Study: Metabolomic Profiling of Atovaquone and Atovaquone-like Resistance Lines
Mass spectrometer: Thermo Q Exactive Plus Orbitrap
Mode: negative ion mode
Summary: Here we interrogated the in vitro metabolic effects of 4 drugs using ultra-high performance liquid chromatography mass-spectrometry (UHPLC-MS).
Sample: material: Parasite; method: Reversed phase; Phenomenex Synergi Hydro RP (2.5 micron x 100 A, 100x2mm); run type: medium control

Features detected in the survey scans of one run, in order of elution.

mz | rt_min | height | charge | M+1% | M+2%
415.318 | 15.73 | 9.6e4 | 1 | 26 | -
339.302 | 15.73 | 9.5e4 | 1 | 21 | -
391.273 | 15.74 | 2.0e5 | 1 | 23 | 32
300.218 | 15.76 | 1.0e5 | 1 | 18 | -
254.213 | 15.80 | 8.6e4 | 1 | 20 | -
388.271 | 15.84 | 5.9e5 | 1 | 23 | 2
499.412 | 15.84 | 2.9e5 | 1 | 31 | 5
532.107 | 15.84 | 2.8e5 | 1 | 29 | 5
374.255 | 15.84 | 1.6e5 | 1 | 20 | -
515.406 | 15.84 | 8.8e4 | 1 | 30 | -
415.282 | 15.85 | 1.6e5 | 1 | 25 | -
402.286 | 15.85 | 9.0e4 | 1 | 23 | 12
327.198 | 15.88 | 5.5e5 | 1 | 20 | -
259.136 | 15.88 | 2.7e5 | 1 | 11 | -
326.202 | 15.88 | 1.4e5 | 1 | 11 | 76
523.286 | 15.88 | 1.1e5 | 1 | 21 | -
423.198 | 15.88 | 1.0e5 | 1 | 21 | -
265.127 | 15.89 | 2.5e5 | - | - | -
317.092 | 15.89 | 2.3e5 | 1 | 15 | -
323.109 | 15.89 | 1.7e5 | 1 | 15 | -
264.131 | 15.89 | 1.3e5 | - | - | -
404.265 | 15.89 | 1.0e5 | 1 | 22 | -
390.286 | 15.89 | 9.3e4 | - | - | -
420.297 | 15.93 | 9.1e4 | 1 | 24 | -
299.234 | 15.93 | 8.7e4 | 1 | 16 | -
256.155 | 15.94 | 1.6e5 | 1 | 13 | -
517.422 | 15.97 | 6.6e5 | 1 | 31 | 5
446.349 | 16.03 | 1.4e5 | 1 | 25 | -
417.333 | 16.03 | 8.7e4 | 1 | 25 | -
392.264 | 16.08 | 9.7e4 | - | - | -
406.281 | 16.09 | 2.4e5 | 1 | 22 | -
445.365 | 16.09 | 8.6e4 | 1 | 26 | -
401.338 | 16.10 | 2.0e5 | 1 | 23 | -
282.148 | 16.10 | 1.9e5 | - | - | -
377.294 | 16.11 | 1.0e5 | 1 | 23 | 30
345.276 | 16.13 | 3.7e5 | 1 | 20 | -
285.255 | 16.13 | 3.5e5 | 1 | 17 | -
375.278 | 16.13 | 2.1e5 | 1 | 19 | 29
274.202 | 16.13 | 1.9e5 | 1 | 15 | -
321.232 | 16.13 | 1.7e5 | 1 | 16 | 33
255.085 | 16.13 | 9.1e4 | 1 | 10 | -
268.228 | 16.14 | 3.7e5 | 1 | 16 | -
387.287 | 16.14 | 1.2e5 | - | - | -
270.244 | 16.19 | 1.3e5 | - | - | -
263.153 | 16.21 | 1.6e5 | 1 | 14 | 35
295.143 | 16.24 | 1.2e5 | 1 | 15 | 33
259.166 | 16.25 | 3.2e5 | 1 | 14 | -
290.197 | 16.25 | 9.3e4 | 1 | 17 | -
252.137 | 16.29 | 1.0e5 | 1 | 13 | 33
429.297 | 16.34 | 1.3e5 | 1 | 26 | -
472.303 | 16.34 | 9.3e4 | 1 | 23 | -
318.154 | 16.35 | 5.3e5 | 1 | 13 | -
425.266 | 16.35 | 3.6e5 | 1 | 24 | 3
254.140 | 16.35 | 2.6e5 | 1 | 13 | -
317.157 | 16.35 | 2.5e5 | 1 | 7 | 27
372.239 | 16.35 | 1.8e5 | 1 | 23 | -
441.297 | 16.35 | 1.5e5 | 1 | 24 | -
258.135 | 16.35 | 1.4e5 | 1 | 7 | -
447.248 | 16.35 | 1.2e5 | 1 | 20 | -
370.119 | 16.35 | 1.1e5 | 1 | 17 | -
376.136 | 16.35 | 1.0e5 | 1 | 13 | -
270.088 | 16.35 | 9.9e4 | 1 | 11 | 32
440.313 | 16.35 | 9.3e4 | - | - | -
455.313 | 16.35 | 8.6e4 | 1 | 21 | -
326.197 | 16.41 | 3.6e5 | 1 | 18 | -
287.198 | 16.42 | 2.5e5 | 1 | 16 | -
302.197 | 16.42 | 2.4e5 | 1 | 17 | -
280.132 | 16.44 | 9.7e4 | 1 | 13 | 32
324.254 | 16.48 | 2.9e5 | 1 | 21 | -
278.176 | 16.49 | 1.1e5 | 1 | 17 | -
260.187 | 16.51 | 1.3e5 | 1 | 15 | -
401.338 | 16.54 | 2.1e5 | 1 | 24 | -
277.132 | 16.54 | 1.3e5 | 1 | 15 | 35
392.263 | 16.55 | 1.1e5 | - | - | -
385.039 | 16.60 | 1.0e5 | 1 | 23 | -
460.365 | 16.61 | 9.8e4 | 1 | 29 | -
268.192 | 16.62 | 1.7e5 | 1 | 15 | -
250.181 | 16.62 | 1.0e5 | 1 | 19 | -
405.282 | 16.63 | 4.3e5 | 1 | 14 | 38
601.516 | 16.63 | 4.2e5 | 1 | 38 | 8
382.257 | 16.63 | 3.9e5 | 1 | 20 | 2
503.387 | 16.63 | 1.9e5 | - | - | -
445.365 | 16.63 | 1.2e5 | 1 | 26 | -
336.231 | 16.63 | 1.2e5 | 1 | 23 | 32
368.242 | 16.63 | 1.1e5 | - | - | -
373.307 | 16.63 | 1.1e5 | 1 | 25 | -
328.213 | 16.63 | 8.4e4 | 1 | 19 | -
284.187 | 16.66 | 3.3e5 | 1 | 16 | -
303.192 | 16.66 | 1.6e5 | 1 | 14 | -
544.433 | 16.66 | 1.4e5 | 1 | 37 | -
279.148 | 16.66 | 8.4e4 | - | - | -
342.228 | 16.71 | 1.1e5 | 1 | 22 | -
515.406 | 16.72 | 8.4e4 | - | - | -
274.166 | 16.73 | 5.8e5 | 1 | 15 | -
316.213 | 16.73 | 3.1e5 | - | - | -
387.286 | 16.73 | 1.3e5 | - | - | -
397.307 | 16.73 | 1.2e5 | - | - | -
388.270 | 16.74 | 2.3e5 | 1 | 22 | -
258.135 | 16.77 | 3.7e5 | - | - | -
266.134 | 16.77 | 3.1e5 | - | - | -
265.141 | 16.77 | 1.3e5 | - | - | -
252.197 | 16.77 | 1.1e5 | 1 | 17 | -
499.412 | 16.79 | 3.9e5 | 1 | 28 | 5
355.260 | 16.79 | 1.1e5 | - | - | -
443.349 | 16.80 | 1.2e5 | 1 | 24 | -
457.328 | 16.80 | 1.1e5 | 1 | 28 | -
513.391 | 16.81 | 9.7e4 | 1 | 31 | -
429.370 | 16.83 | 5.5e5 | 1 | 26 | 3
332.261 | 16.83 | 3.6e5 | - | - | -
352.247 | 16.83 | 2.8e5 | 1 | 21 | -
299.270 | 16.83 | 2.8e5 | - | - | -
376.268 | 16.83 | 1.1e5 | - | - | -
305.023 | 16.85 | 1.1e5 | - | - | -
335.247 | 16.87 | 1.5e5 | - | - | -
483.417 | 16.88 | 8.6e4 | 1 | 31 | -
264.197 | 16.89 | 5.2e5 | 1 | 17 | -
277.017 | 16.90 | 5.4e5 | 1 | 14 | 5
258.171 | 16.91 | 1.7e5 | 1 | 15 | -
270.135 | 16.91 | 9.7e4 | 1 | 12 | -
271.239 | 16.94 | 9.3e4 | 1 | 19 | -
270.208 | 16.96 | 1.3e5 | 1 | 17 | -
402.297 | 16.99 | 9.8e4 | 1 | 24 | 15
427.354 | 16.99 | 9.2e4 | 1 | 27 | -
339.302 | 17.00 | 3.0e5 | 1 | 20 | -
552.438 | 17.00 | 2.1e5 | 1 | 34 | 6
441.297 | 17.00 | 2.0e5 | 1 | 24 | 8
294.132 | 17.02 | 5.3e5 | 1 | 15 | -
590.235 | 17.02 | 3.3e5 | 1 | 31 | -
318.154 | 17.03 | 3.5e5 | 1 | 13 | 4
588.167 | 17.03 | 2.1e5 | 1 | 32 | 8
317.157 | 17.03 | 1.8e5 | 1 | 11 | 24
436.055 | 17.03 | 1.6e5 | 1 | 12 | -
425.266 | 17.03 | 1.5e5 | 1 | 26 | -
767.395 | 17.03 | 1.5e5 | 1 | 50 | -
686.210 | 17.03 | 1.4e5 | - | - | -
371.255 | 17.03 | 1.4e5 | 1 | 18 | 14
730.090 | 17.04 | 4.2e5 | - | - | -
707.105 | 17.04 | 1.2e5 | 1 | 55 | -
511.038 | 17.04 | 9.8e4 | - | - | -
352.983 | 17.04 | 9.6e4 | 1 | 22 | -
780.194 | 17.05 | 2.8e5 | 1 | 53 | 11
518.177 | 17.06 | 4.4e5 | 1 | 26 | 34
592.231 | 17.06 | 1.2e5 | - | - | -
435.052 | 17.07 | 6.6e5 | - | - | -
375.030 | 17.07 | 4.5e5 | 1 | 20 | -
574.240 | 17.07 | 1.4e5 | 1 | 42 | 36
451.026 | 17.07 | 1.1e5 | 1 | 26 | -
563.222 | 17.10 | 3.6e5 | 1 | 32 | 6
599.198 | 17.10 | 1.3e5 | 1 | 34 | 41
289.213 | 17.11 | 1.1e5 | 1 | 21 | -
359.254 | 17.14 | 3.2e5 | 1 | 19 | -
260.150 | 17.14 | 1.7e5 | 1 | 14 | -
255.171 | 17.14 | 1.3e5 | 1 | 17 | -
411.007 | 17.14 | 1.1e5 | - | - | -
301.213 | 17.14 | 1.1e5 | 1 | 18 | -
275.186 | 17.14 | 9.6e4 | 1 | 16 | -
457.034 | 17.14 | 9.0e4 | 1 | 24 | -
422.302 | 17.15 | 1.8e5 | - | - | -
296.186 | 17.20 | 3.5e5 | 1 | 16 | -
377.294 | 17.20 | 2.0e5 | 1 | 23 | 30
369.276 | 17.20 | 9.8e4 | - | - | -
343.260 | 17.21 | 1.6e5 | 1 | 20 | -
261.134 | 17.21 | 9.5e4 | 1 | 14 | -
250.158 | 17.23 | 1.6e5 | 1 | 15 | 35
379.297 | 17.23 | 1.1e5 | 1 | 26 | -
302.197 | 17.24 | 2.0e5 | 1 | 16 | -
260.187 | 17.24 | 1.2e5 | - | - | -
302.234 | 17.24 | 9.4e4 | 1 | 19 | -
411.323 | 17.24 | 9.4e4 | 1 | 24 | -
259.119 | 17.24 | 9.0e4 | 1 | 16 | -
338.270 | 17.25 | 1.2e5 | 1 | 21 | -
352.247 | 17.26 | 1.9e5 | - | - | -
356.208 | 17.26 | 1.6e5 | 1 | 18 | -
314.197 | 17.26 | 1.4e5 | 1 | 18 | -
332.262 | 17.27 | 2.9e5 | 1 | 17 | 7
266.213 | 17.27 | 1.2e5 | 1 | 18 | -
429.370 | 17.27 | 1.2e5 | 1 | 27 | -
428.313 | 17.30 | 2.5e5 | 1 | 23 | -
370.076 | 17.31 | 8.6e4 | 1 | 23 | -
284.187 | 17.32 | 3.9e5 | 1 | 16 | -
385.307 | 17.33 | 2.9e5 | 1 | 23 | -
282.244 | 17.34 | 2.6e5 | 1 | 18 | -
278.116 | 17.35 | 4.1e5 | 1 | 13 | 33
302.161 | 17.36 | 9.3e4 | 1 | 18 | -
406.279 | 17.37 | 2.5e5 | 1 | 16 | -
299.198 | 17.37 | 1.3e5 | - | - | -
405.283 | 17.38 | 1.2e5 | - | - | -
543.401 | 17.38 | 1.0e5 | 1 | 30 | -
382.258 | 17.38 | 1.0e5 | 1 | 22 | -
510.427 | 17.38 | 9.5e4 | 1 | 33 | -
334.179 | 17.38 | 8.4e4 | - | - | -
441.334 | 17.42 | 6.7e5 | 1 | 26 | 4
439.282 | 17.42 | 2.1e5 | 1 | 28 | -
480.307 | 17.42 | 1.9e5 | 1 | 29 | -
442.281 | 17.42 | 8.8e4 | 1 | 29 | -
386.255 | 17.43 | 5.2e5 | - | - | -
309.151 | 17.43 | 5.1e5 | 1 | 5 | -
566.454 | 17.43 | 4.9e5 | 1 | 32 | 5
322.133 | 17.43 | 4.8e5 | 1 | 13 | 4
549.388 | 17.43 | 4.0e5 | 1 | 27 | -
471.344 | 17.43 | 3.3e5 | - | - | -
324.122 | 17.43 | 3.2e5 | 1 | 15 | -
525.354 | 17.43 | 3.0e5 | 1 | 24 | -
294.132 | 17.43 | 2.4e5 | 1 | 17 | -
390.151 | 17.43 | 2.4e5 | - | - | -
384.134 | 17.43 | 1.6e5 | 1 | 16 | -
557.282 | 17.43 | 1.6e5 | - | - | -
464.263 | 17.43 | 1.3e5 | 1 | 27 | -
408.237 | 17.43 | 1.2e5 | - | - | -
483.307 | 17.43 | 1.1e5 | 1 | 23 | -
399.250 | 17.43 | 1.0e5 | 1 | 21 | -
509.323 | 17.43 | 9.8e4 | 1 | 31 | -
466.328 | 17.43 | 9.5e4 | 1 | 30 | -
366.140 | 17.43 | 9.2e4 | - | - | -
452.314 | 17.43 | 9.1e4 | - | - | -
273.190 | 17.43 | 8.7e4 | - | - | -
288.162 | 17.44 | 6.6e5 | 1 | 17 | 47
450.298 | 17.44 | 1.5e5 | 1 | 34 | -
372.239 | 17.44 | 9.3e4 | 1 | 20 | -
540.365 | 17.44 | 9.3e4 | 1 | 39 | -
484.339 | 17.44 | 9.0e4 | 1 | 34 | -
326.070 | 17.44 | 8.7e4 | - | - | -
318.192 | 17.44 | 8.6e4 | - | - | -
718.396 | 17.45 | 6.3e5 | 1 | 38 | 9
439.318 | 17.45 | 5.8e5 | 1 | 19 | -
471.307 | 17.45 | 2.8e5 | 1 | 28 | -
413.264 | 17.45 | 2.3e5 | - | - | -
434.303 | 17.45 | 2.1e5 | 1 | 24 | -
522.354 | 17.45 | 1.7e5 | 1 | 28 | -
287.166 | 17.45 | 1.7e5 | - | - | -
494.323 | 17.45 | 1.4e5 | 1 | 23 | -
523.339 | 17.45 | 1.2e5 | 1 | 28 | -
467.312 | 17.45 | 9.8e4 | 1 | 45 | -
551.265 | 17.45 | 9.8e4 | 1 | 31 | -
457.328 | 17.46 | 3.2e5 | 1 | 29 | -
437.302 | 17.46 | 1.9e5 | 1 | 33 | -
346.104 | 17.46 | 1.6e5 | 1 | 13 | -
311.122 | 17.46 | 1.4e5 | - | - | -
387.258 | 17.46 | 1.1e5 | - | - | -
973.547 | 17.46 | 1.1e5 | 1 | 47 | -
472.347 | 17.46 | 9.7e4 | - | - | -
389.230 | 17.46 | 9.5e4 | - | - | -
967.530 | 17.46 | 8.8e4 | 1 | 56 | -
436.220 | 17.46 | 8.6e4 | - | - | -
533.237 | 17.47 | 1.1e5 | 1 | 25 | 32
470.323 | 17.47 | 1.1e5 | 1 | 26 | -
526.386 | 17.49 | 1.1e5 | - | - | -
580.433 | 17.50 | 1.1e5 | 1 | 37 | -
524.370 | 17.50 | 1.0e5 | - | - | -
336.180 | 17.51 | 1.1e5 | - | - | -
294.982 | 17.51 | 1.1e5 | - | - | -
442.206 | 17.52 | 3.6e5 | 1 | 26 | -
568.470 | 17.52 | 2.3e5 | 1 | 37 | 6
465.297 | 17.52 | 2.0e5 | 1 | 27 | -
497.323 | 17.52 | 1.5e5 | 1 | 26 | -
275.075 | 17.53 | 1.9e5 | 1 | 15 | -
316.169 | 17.53 | 1.3e5 | - | - | -
330.177 | 17.53 | 9.8e4 | - | - | -
456.344 | 17.53 | 9.6e4 | 1 | 28 | -
499.303 | 17.54 | 4.4e5 | 1 | 28 | 5
481.328 | 17.55 | 1.8e5 | 1 | 29 | -
441.298 | 17.55 | 1.7e5 | 1 | 27 | -
468.344 | 17.56 | 3.5e5 | 1 | 28 | -
308.127 | 17.57 | 2.0e5 | 1 | 13 | 26
377.294 | 17.58 | 1.6e5 | 1 | 19 | 30
290.153 | 17.58 | 8.7e4 | - | - | -
443.313 | 17.58 | 8.7e4 | 1 | 27 | -
301.213 | 17.60 | 3.7e5 | 1 | 17 | -
272.150 | 17.60 | 2.2e5 | 1 | 15 | -
277.169 | 17.60 | 2.1e5 | 1 | 13 | 33
314.197 | 17.60 | 2.1e5 | 1 | 19 | -
284.223 | 17.60 | 1.8e5 | - | - | -
402.342 | 17.60 | 1.7e5 | - | - | -
298.166 | 17.60 | 1.6e5 | 1 | 16 | -
398.032 | 17.61 | 2.8e5 | 1 | 9 | -
481.292 | 17.61 | 2.2e5 | 1 | 27 | -
287.197 | 17.61 | 9.5e4 | - | - | -
359.255 | 17.63 | 2.9e5 | 1 | 19 | -
290.117 | 17.63 | 9.7e4 | - | - | -
328.213 | 17.64 | 2.2e5 | 1 | 19 | -
442.318 | 17.64 | 1.5e5 | 1 | 23 | -
370.260 | 17.64 | 1.1e5 | 1 | 17 | -
292.177 | 17.67 | 1.2e5 | 1 | 16 | -
319.216 | 17.68 | 2.2e5 | 1 | 16 | 33
284.187 | 17.68 | 1.7e5 | 1 | 18 | -
282.244 | 17.68 | 1.5e5 | 1 | 19 | -
510.391 | 17.68 | 1.3e5 | 1 | 29 | -
583.469 | 17.70 | 3.1e5 | 1 | 34 | -
329.245 | 17.70 | 1.2e5 | 1 | 20 | -
434.302 | 17.70 | 9.2e4 | 1 | 26 | -
321.153 | 17.70 | 8.6e4 | - | - | -
405.282 | 17.72 | 3.8e5 | 1 | 12 | 35
382.257 | 17.72 | 2.6e5 | 1 | 23 | -
292.192 | 17.72 | 2.2e5 | 1 | 17 | -
362.272 | 17.72 | 1.4e5 | 1 | 15 | 50
584.501 | 17.73 | 1.5e5 | 1 | 35 | -
542.453 | 17.73 | 1.2e5 | - | - | -
601.516 | 17.73 | 1.1e5 | 1 | 40 | -
336.231 | 17.73 | 1.0e5 | 1 | 24 | 35
459.380 | 17.73 | 9.7e4 | 1 | 29 | -
527.406 | 17.76 | 3.1e5 | - | - | -
567.474 | 17.76 | 2.7e5 | 1 | 32 | -
568.506 | 17.76 | 1.8e5 | 1 | 25 | -
326.233 | 17.76 | 1.7e5 | 1 | 16 | -
585.521 | 17.76 | 1.6e5 | 1 | 39 | -
543.401 | 17.76 | 1.5e5 | 1 | 26 | -
460.364 | 17.76 | 1.4e5 | 1 | 30 | -
357.239 | 17.76 | 1.3e5 | - | - | -
607.503 | 17.76 | 1.2e5 | 1 | 35 | -
492.417 | 17.76 | 9.5e4 | 1 | 34 | -
526.458 | 17.76 | 9.2e4 | 1 | 41 | -
289.213 | 17.77 | 4.9e5 | 1 | 13 | -
511.411 | 17.77 | 4.1e5 | 1 | 26 | -
514.458 | 17.77 | 2.1e5 | 1 | 28 | -
342.218 | 17.77 | 1.4e5 | - | - | -
352.247 | 17.77 | 1.3e5 | - | - | -
499.448 | 17.77 | 1.1e5 | - | - | -
541.349 | 17.77 | 1.1e5 | 1 | 27 | -
344.280 | 17.77 | 1.1e5 | - | - | -
444.369 | 17.77 | 9.0e4 | - | - | -
443.385 | 17.78 | 5.5e5 | 1 | 27 | -
389.288 | 17.78 | 4.3e5 | 1 | 17 | 48
380.247 | 17.78 | 3.7e5 | 1 | 17 | -
348.164 | 17.78 | 3.6e5 | 1 | 9 | -
591.508 | 17.78 | 3.4e5 | 1 | 32 | -
320.236 | 17.78 | 2.8e5 | 1 | 16 | 29
485.287 | 17.78 | 2.5e5 | 1 | 25 | -
376.307 | 17.78 | 2.0e5 | 1 | 20 | -
347.168 | 17.78 | 1.7e5 | - | - | -
549.388 | 17.78 | 1.6e5 | 1 | 32 | -
524.406 | 17.78 | 1.4e5 | 1 | 31 | -
333.195 | 17.78 | 1.0e5 | - | - | -
448.266 | 17.78 | 1.0e5 | 1 | 39 | -
314.270 | 17.78 | 9.2e4 | - | - | -
330.265 | 17.78 | 8.8e4 | - | - | -
342.065 | 17.78 | 8.6e4 | - | - | -
324.143 | 17.79 | 1.6e5 | 1 | 16 | -
508.412 | 17.79 | 1.6e5 | - | - | -
466.292 | 17.81 | 4.0e5 | 1 | 24 | -
543.437 | 17.81 | 2.6e5 | 1 | 30 | -
317.208 | 17.81 | 1.7e5 | 1 | 19 | -
259.121 | 17.81 | 1.1e5 | - | - | -
257.187 | 17.81 | 8.7e4 | - | - | -
527.443 | 17.82 | 3.2e5 | 1 | 27 | -
485.323 | 17.83 | 5.4e5 | 1 | 26 | -
466.328 | 17.83 | 1.7e5 | 1 | 28 | -
485.359 | 17.84 | 3.0e5 | 1 | 27 | -
497.432 | 17.84 | 2.6e5 | 1 | 31 | -
348.200 | 17.84 | 2.0e5 | 1 | 14 | -
529.422 | 17.84 | 1.6e5 | 1 | 31 | -
324.179 | 17.84 | 1.3e5 | - | - | -
347.204 | 17.84 | 1.0e5 | - | - | -
331.224 | 17.84 | 8.4e4 | - | - | -
371.059 | 17.85 | 3.4e5 | 1 | 22 | -
278.153 | 17.85 | 3.1e5 | 1 | 12 | 35
402.286 | 17.85 | 1.1e5 | 1 | 25 | -
259.122 | 17.85 | 9.4e4 | - | - | -
264.137 | 17.86 | 4.7e5 | 1 | 14 | 34
471.344 | 17.86 | 3.4e5 | 1 | 26 | -
523.375 | 17.86 | 9.6e4 | - | - | -
272.187 | 17.87 | 6.1e5 | 1 | 15 | -
565.458 | 17.87 | 2.6e5 | 1 | 29 | -
388.270 | 17.87 | 1.5e5 | - | - | -
355.260 | 17.87 | 9.1e4 | - | - | -
368.244 | 17.87 | 8.5e4 | - | - | -
316.213 | 17.88 | 4.2e5 | 1 | 17 | -
316.168 | 17.88 | 3.0e5 | 1 | 18 | 32
275.186 | 17.88 | 1.5e5 | - | - | -
279.208 | 17.88 | 1.4e5 | 1 | 17 | -
297.182 | 17.89 | 2.1e5 | 1 | 19 | -
453.442 | 17.89 | 1.4e5 | 1 | 31 | -
452.313 | 17.89 | 1.1e5 | 1 | 26 | -
338.270 | 17.90 | 1.7e5 | 1 | 19 | -
250.181 | 17.90 | 1.1e5 | 1 | 16 | -
284.151 | 17.92 | 1.6e5 | - | - | -
253.192 | 17.93 | 2.0e5 | - | - | -
390.151 | 17.93 | 1.2e5 | - | - | -
507.344 | 17.94 | 5.1e5 | 1 | 30 | 4
434.303 | 17.94 | 2.7e5 | 1 | 29 | -
439.318 | 17.94 | 2.5e5 | 1 | 22 | -
385.271 | 17.94 | 2.4e5 | 1 | 31 | -
294.132 | 17.94 | 1.4e5 | - | - | -
539.333 | 17.94 | 1.1e5 | 1 | 31 | -
261.170 | 17.94 | 1.1e5 | - | - | -
557.282 | 17.94 | 8.9e4 | - | - | -
450.298 | 17.95 | 5.7e5 | 1 | 23 | -
284.103 | 17.95 | 4.8e5 | 1 | 13 | 32
525.354 | 17.95 | 4.8e5 | 1 | 26 | -
469.292 | 17.95 | 3.6e5 | 1 | 25 | -
300.182 | 17.95 | 2.5e5 | 1 | 19 | -
509.359 | 17.95 | 2.4e5 | 1 | 31 | -
436.318 | 17.95 | 1.8e5 | 1 | 29 | -
322.133 | 17.95 | 1.7e5 | - | - | -
533.237 | 17.95 | 1.1e5 | 1 | 36 | 33
287.197 | 17.95 | 1.0e5 | - | - | -
346.104 | 17.95 | 9.6e4 | - | - | -
491.274 | 17.95 | 8.9e4 | 1 | 26 | -
457.328 | 17.96 | 3.5e5 | 1 | 28 | -
973.547 | 17.96 | 1.8e5 | - | - | -
540.365 | 17.96 | 1.7e5 | 1 | 39 | -
